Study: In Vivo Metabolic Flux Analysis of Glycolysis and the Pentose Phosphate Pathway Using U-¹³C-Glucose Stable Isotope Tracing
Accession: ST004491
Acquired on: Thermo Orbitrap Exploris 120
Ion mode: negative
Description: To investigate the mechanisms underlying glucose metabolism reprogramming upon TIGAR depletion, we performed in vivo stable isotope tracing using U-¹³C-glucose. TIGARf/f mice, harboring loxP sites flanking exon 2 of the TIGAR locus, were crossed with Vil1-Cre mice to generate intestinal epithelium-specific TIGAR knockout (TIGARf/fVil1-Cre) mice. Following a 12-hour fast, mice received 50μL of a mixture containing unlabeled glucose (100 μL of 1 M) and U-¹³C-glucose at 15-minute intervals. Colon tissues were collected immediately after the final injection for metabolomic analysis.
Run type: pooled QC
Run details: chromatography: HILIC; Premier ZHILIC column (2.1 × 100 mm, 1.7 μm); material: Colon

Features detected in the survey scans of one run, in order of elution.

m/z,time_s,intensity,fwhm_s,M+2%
784.3366,209,4.0e4,4,-
498.9900,209,4.0e4,5,-
978.0153,209,3.8e4,5,108
731.3327,209,3.3e4,4,-
766.0032,209,3.0e4,4,-
551.9935,209,3.0e4,5,-
697.3297,209,4.5e4,5,-
462.9891,209,4.2e4,6,-
1049.3526,209,3.9e4,5,-
499.6555,209,3.9e4,6,-
945.5095,209,3.4e4,5,-
497.6583,209,3.4e4,5,-
783.6710,209,3.3e4,5,-
838.3335,209,3.3e4,6,-
872.6746,210,4.2e4,6,106
463.9869,210,3.5e4,7,-
677.6647,210,3.2e4,5,-
521.9833,211,1.9e5,10,-
728.1521,211,9.5e4,4,-
396.1236,212,3.8e4,3,-
465.1030,212,3.9e4,2,30
429.1258,212,3.6e4,4,-
402.1172,214,1.2e5,5,30
542.2908,219,4.1e4,3,-
415.9535,219,3.8e4,2,-
467.8940,219,3.3e4,1,-
512.9321,219,3.0e4,2,-
441.2029,219,3.5e5,6,5
396.2176,219,2.5e5,2,-
670.8367,219,9.2e4,2,-
572.8600,219,5.7e4,1,-
473.2821,219,4.4e4,1,-
799.7825,219,4.0e4,1,-
701.8041,219,3.6e4,1,-
420.1987,219,3.5e4,1,-
510.1823,220,2.4e5,2,-
478.9529,220,1.0e5,2,-
858.7192,220,9.8e4,2,-
938.7331,220,8.2e4,2,-
768.8138,220,8.0e4,2,-
576.9302,220,7.6e4,2,-
407.3276,220,7.5e4,1,-
435.3590,220,7.5e4,2,-
692.8241,220,7.2e4,2,-
468.2320,220,6.7e4,2,-
863.7707,220,6.6e4,2,-
860.7165,220,6.4e4,2,-
495.3798,220,6.1e4,2,-
595.5413,220,5.6e4,1,-
1024.7710,220,5.5e4,2,-
770.8120,220,4.8e4,2,-
762.7404,220,4.8e4,1,-
623.5725,220,4.2e4,2,-
410.9078,220,3.7e4,2,-
398.8928,220,3.2e4,1,-
436.9455,220,1.2e5,2,-
772.8832,220,7.1e4,2,-
790.7988,220,5.7e4,1,-
792.7957,220,5.6e4,2,-
498.8676,220,4.2e4,2,-
916.7597,221,1.7e5,7,-
627.8819,221,1.6e5,10,-
433.9253,221,1.5e5,10,-
730.8773,221,1.5e5,10,-
822.8363,221,1.3e5,8,-
534.9229,221,9.6e4,2,-
428.8750,221,7.5e4,2,-
983.7423,221,2.1e5,10,-
725.8579,221,2.0e5,10,-
820.7824,221,1.8e5,6,-
885.7657,221,1.8e5,10,-
720.8077,221,1.7e5,7,-
426.8773,221,1.6e5,5,-
921.8124,221,1.5e5,7,-
1016.7340,221,1.2e5,7,-
495.9584,221,1.1e5,11,-
526.8523,221,8.9e4,6,-
430.9294,222,2.7e5,10,-
918.7583,222,1.8e5,7,-
1014.7352,222,1.6e5,4,-
824.8350,222,1.5e5,8,-
1021.7720,222,6.5e4,2,-
632.8601,222,2.3e5,5,-
490.8565,222,2.3e5,15,-
818.7848,222,2.0e5,7,-
924.8317,222,1.7e5,10,-
722.8057,222,1.7e5,5,-
926.7900,222,1.3e5,3,-
624.8286,222,1.3e5,6,-
510.9339,222,1.2e5,3,-
524.8539,222,1.2e5,7,-
732.8357,222,1.1e5,5,-
508.8860,222,9.5e4,9,-
1010.7609,222,8.5e4,5,-
590.8319,222,3.2e5,12,-
883.7671,222,2.5e5,10,-
436.9056,222,2.3e5,3,-
730.8370,222,2.3e5,4,-
690.8074,222,2.3e5,10,-
785.7906,222,2.1e5,11,-
534.8828,222,2.0e5,4,-
432.9277,222,1.8e5,10,-
549.9293,222,1.4e5,3,-
626.8831,222,1.3e5,10,-
989.7948,222,1.3e5,4,-
746.8054,222,1.3e5,4,-
397.9813,222,1.2e5,10,-
606.8624,222,1.1e5,12,-
1039.2838,222,1.1e5,3,-
433.9068,222,8.4e4,4,-
1025.7680,222,7.1e4,5,-
984.7381,223,2.8e5,10,-
604.8649,223,2.3e5,12,-
1040.2836,223,1.9e5,3,53
622.8311,223,1.9e5,5,-
990.7933,223,1.8e5,4,-
408.9109,223,1.8e5,11,-
592.9329,223,1.6e5,8,-
634.8569,223,1.5e5,3,-
690.9098,223,1.4e5,10,-
828.8126,223,1.3e5,5,-
532.9023,223,8.3e4,7,-
506.8876,223,1.8e5,13,-
398.9768,223,1.4e5,10,-
692.9079,223,8.4e4,8,-
981.7445,224,2.8e5,9,-
828.8561,224,1.3e5,9,-
628.8811,224,1.3e5,4,-
531.9030,224,2.3e5,11,-
788.8865,224,1.2e5,9,-
1021.7713,224,8.6e4,1,-
823.8350,225,1.8e5,10,-
724.8603,225,1.4e5,10,-
589.8368,225,8.5e4,8,-
591.8350,225,7.2e4,1,-
804.8645,225,6.6e4,3,-
1015.7364,225,3.7e4,4,-
728.8794,225,3.4e5,10,-
886.7614,225,2.6e5,10,-
632.9000,225,2.0e5,10,-
496.9544,225,2.0e5,10,-
689.8123,225,1.2e5,12,-
1022.8067,225,1.2e5,8,-
923.8077,225,7.1e4,4,-
888.8621,225,6.2e4,4,-
1019.7900,225,5.4e4,3,-
826.8560,226,2.3e5,10,-
844.3555,226,1.2e5,4,-
534.9226,226,9.7e4,7,-
999.7279,226,6.4e4,4,-
629.8809,226,6.2e4,3,-
789.7875,226,4.9e4,4,-
949.7428,226,3.8e4,4,-
925.8345,226,3.4e4,4,-
951.7244,226,5.9e4,5,-
958.6935,226,5.8e4,7,-
997.7367,226,5.1e4,5,-
438.9041,226,3.0e4,2,-
727.8581,226,6.7e4,4,-
903.2337,226,3.2e4,5,-
419.0634,227,2.3e5,4,-
1001.7112,227,9.6e4,4,-
952.7206,227,8.6e4,5,49
492.8546,227,7.6e4,10,-
784.3348,227,6.2e4,4,-
418.0672,227,4.8e4,4,-
874.8799,227,4.1e4,7,-
1008.7061,227,3.8e4,6,-
901.7521,227,3.8e4,3,-
1000.2266,227,3.1e4,4,-
903.7313,227,5.8e4,4,-
860.7152,227,5.8e4,8,-
432.2094,227,5.6e4,4,-
1038.7053,227,4.8e4,6,-
994.7192,227,4.2e4,5,-
1036.7072,228,6.1e4,6,-
459.2202,228,6.0e4,3,-
956.6965,228,5.8e4,8,-
592.8302,228,5.2e4,9,-
423.0907,228,4.7e4,3,-
942.7314,228,4.3e4,7,103
1002.2067,228,3.8e4,6,-
993.7165,228,3.8e4,4,-
953.2211,228,3.5e4,6,-
496.3833,228,3.2e4,7,-
770.7723,228,3.1e4,7,-
960.2215,228,3.0e4,3,-
964.7657,228,1.2e5,8,-
961.7492,228,1.1e5,9,-
858.7191,228,8.3e4,7,-
963.7483,228,7.9e4,9,-
1042.7080,228,5.0e4,5,-
902.7375,228,4.7e4,4,-
467.3487,228,4.3e4,8,-
844.7512,228,4.0e4,6,-
899.7575,228,3.5e4,5,-
938.7324,229,1.3e5,7,81
928.7936,229,9.8e4,11,-
966.7688,229,7.6e4,8,-
483.1117,229,5.3e4,3,-
1022.6725,229,5.1e4,5,34
512.9323,229,4.7e4,9,-
904.7316,229,4.4e4,5,-
972.6880,229,3.9e4,6,-
854.7421,229,3.8e4,3,-
965.7534,229,3.6e4,7,-
1009.7059,229,3.5e4,3,-
688.2251,229,3.2e4,14,-
971.6924,229,3.1e4,5,-
922.7021,229,5.7e4,6,80
1013.6863,229,4.1e4,3,39
894.7468,229,3.5e4,4,96
646.7999,229,3.3e4,8,-
767.7933,229,3.3e4,9,-
866.7923,230,1.6e5,8,59
842.7536,230,1.1e5,8,-
960.7494,230,8.4e4,8,-
1024.7741,230,8.3e4,9,-
1026.7727,230,7.2e4,9,-
670.8371,230,1.5e5,8,-
840.7551,230,1.3e5,8,-
863.7705,230,1.0e5,9,70
407.3275,230,9.4e4,8,-
392.8796,230,8.2e4,11,-
495.3801,230,7.7e4,8,-
513.9305,230,6.6e4,10,-
662.7659,230,5.4e4,9,-
415.9535,230,4.6e4,11,-
664.7639,230,4.2e4,10,-
875.3792,230,3.6e4,7,-
1020.6721,230,3.5e4,5,-
768.8156,231,1.5e5,9,61
435.3589,231,1.2e5,8,-
926.7932,231,9.6e4,11,-
962.7484,231,9.5e4,10,-
855.9007,231,7.8e4,6,-
762.7400,231,6.0e4,6,-
760.7424,231,5.2e4,9,-
668.8157,231,3.7e4,9,-
910.8246,231,3.7e4,8,-
946.7774,231,3.5e4,8,-
766.7930,231,7.3e4,10,-
862.7712,231,7.1e4,10,-
742.7782,231,7.0e4,8,-
765.7942,231,6.5e4,9,-
799.7814,231,5.8e4,8,-
744.7771,231,5.6e4,9,-
666.8559,231,4.4e4,8,-
824.7802,231,4.4e4,6,-
829.8226,231,3.7e4,8,-
798.7785,231,3.4e4,8,-
922.7593,231,3.3e4,7,-
572.8597,232,8.9e4,9,-
830.8169,232,7.5e4,12,-
672.8352,232,6.9e4,9,25
701.8035,232,6.7e4,8,-
764.7953,232,6.5e4,8,-
473.2824,232,5.2e4,8,-
574.8577,232,3.0e4,9,-
396.2177,232,2.9e5,12,-
666.8185,232,4.8e4,8,-
644.8003,232,4.2e4,9,-
474.8828,232,4.1e4,9,-
945.7756,233,4.0e4,7,-
565.8713,233,3.8e4,7,-
812.8481,233,3.8e4,9,61
801.7804,233,3.5e4,10,-
700.8020,233,3.3e4,8,-
847.7980,233,3.2e4,7,-
602.8241,233,3.2e4,8,-
824.7241,233,3.1e4,5,-
836.9221,233,1.2e5,6,-
623.5726,233,5.5e4,11,-
856.9027,233,4.7e4,8,-
702.8027,233,3.7e4,8,-
848.7963,233,3.5e4,6,-
915.5995,233,3.4e4,10,-
846.7988,233,3.2e4,5,-
595.5415,234,5.1e4,11,-
748.8196,234,3.6e4,6,71
478.9823,234,3.1e4,11,-
467.8941,235,4.9e4,8,-
944.7770,235,3.2e4,6,-
590.9103,236,5.1e4,3,45
847.9167,236,5.1e4,4,69
826.9428,236,3.6e4,4,46
929.9175,236,3.4e4,4,-
749.9392,236,3.4e4,4,54
574.9377,236,3.3e4,7,24
688.8868,236,3.2e4,4,-
945.8961,236,3.1e4,3,-
394.9552,237,1.1e5,3,21
492.9324,237,8.1e4,3,31
773.1316,237,5.6e4,3,31
686.1414,237,5.4e4,4,-
533.0118,237,5.0e4,4,18
630.9892,237,4.8e4,4,27
514.0499,237,4.6e4,3,-
476.9583,237,4.0e4,3,-
728.9661,237,3.9e4,3,35
831.9410,237,3.8e4,4,56
911.0444,237,3.8e4,3,-
710.0040,237,3.6e4,4,-
536.9671,237,3.6e4,4,38
654.0373,237,3.3e4,3,-
871.1081,237,3.2e4,3,-
612.0265,237,3.1e4,3,-
629.9915,237,3.1e4,4,-
675.1549,237,5.1e4,3,-
577.1781,237,4.3e4,3,-
438.9900,237,3.8e4,4,30
738.2835,237,3.7e4,2,-
752.0150,237,3.5e4,3,-
830.0500,237,3.4e4,3,45
473.9383,237,3.1e4,4,-
456.5945,238,7.3e4,7,-
449.9481,240,2.8e5,2,-
576.9589,240,2.0e5,1,-
692.2182,240,1.3e5,2,-
433.9738,240,1.0e5,1,-
596.9190,240,8.7e4,1,-
451.9447,240,7.7e4,1,-
528.9313,240,5.1e4,2,-
433.0354,240,3.1e4,2,-
690.9050,240,3.1e4,1,-
950.0054,240,3.2e5,2,-
699.9769,240,2.1e5,2,-
826.9882,240,2.1e5,2,-
521.0343,240,8.7e4,5,-
701.9743,240,8.6e4,2,-
473.9673,240,6.6e4,2,-
842.9548,240,6.6e4,2,-
791.0292,240,6.5e4,4,-
660.1554,240,5.1e4,2,-
405.2677,240,3.9e4,8,-
410.1268,240,3.9e4,3,-
910.1846,240,3.6e4,2,-
785.1711,240,3.5e4,2,-
463.1231,240,3.4e4,2,-
411.9933,241,3.4e5,5,23
896.0746,241,1.4e5,2,36
1021.0860,241,1.4e5,3,-
398.0016,241,9.4e4,6,-
646.0441,241,8.3e4,3,-
1023.0803,241,5.6e4,3,-
424.0309,241,3.4e4,2,-
648.0366,241,3.3e4,3,-
805.9980,241,2.9e5,2,32
804.9991,241,2.3e5,3,-
771.0553,241,2.0e5,3,41
432.9496,241,1.7e5,3,-
680.9834,241,1.4e5,3,-
681.9812,241,1.2e5,3,-
645.1088,241,8.1e4,2,-
931.0117,241,4.1e4,2,-
416.1228,241,3.3e4,4,-
475.1232,241,3.0e4,4,-
936.6015,242,2.1e5,2,48
554.9705,242,2.0e5,3,-
679.9849,242,1.4e5,3,-
555.9687,242,1.3e5,4,-
628.0584,242,1.2e5,3,-
503.0423,242,1.1e5,3,-
938.1012,242,9.3e4,2,-
874.5960,242,7.7e4,2,-
875.5932,242,6.9e4,2,-
520.0940,242,3.2e4,2,-
556.9660,242,1.1e5,3,30
686.0396,242,9.6e4,3,-
433.9484,242,8.3e4,3,-
1043.1193,242,8.2e4,3,56
940.6288,242,3.5e4,2,-
687.0384,243,1.0e5,4,31
394.9868,243,5.5e4,2,-
1011.2182,243,2.8e5,2,35
918.1040,243,1.1e5,3,50
393.9890,243,5.6e4,2,-
777.1152,243,4.2e4,3,-
793.0900,244,1.6e5,3,37
1017.2731,244,1.5e5,2,28
1023.3280,244,9.6e4,2,-
924.1595,244,8.6e4,2,-
652.0902,244,5.7e4,4,49
1049.1746,244,3.1e4,2,-
767.2441,244,2.6e5,2,17
898.3133,244,2.4e5,2,21
773.2991,244,2.2e5,2,-
642.2299,244,1.7e5,2,-
668.0762,244,1.3e5,3,29
799.1450,244,1.1e5,2,23
543.1970,244,9.2e4,2,-
930.2141,244,6.2e4,2,-
448.1131,244,5.5e4,3,-
648.2847,245,3.5e5,2,-
517.2154,245,2.1e5,2,-
437.0088,245,1.9e5,4,-
436.0108,245,1.6e5,3,-
904.3685,245,1.4e5,2,-
593.9248,245,1.4e5,2,-
574.9626,245,1.4e5,3,45
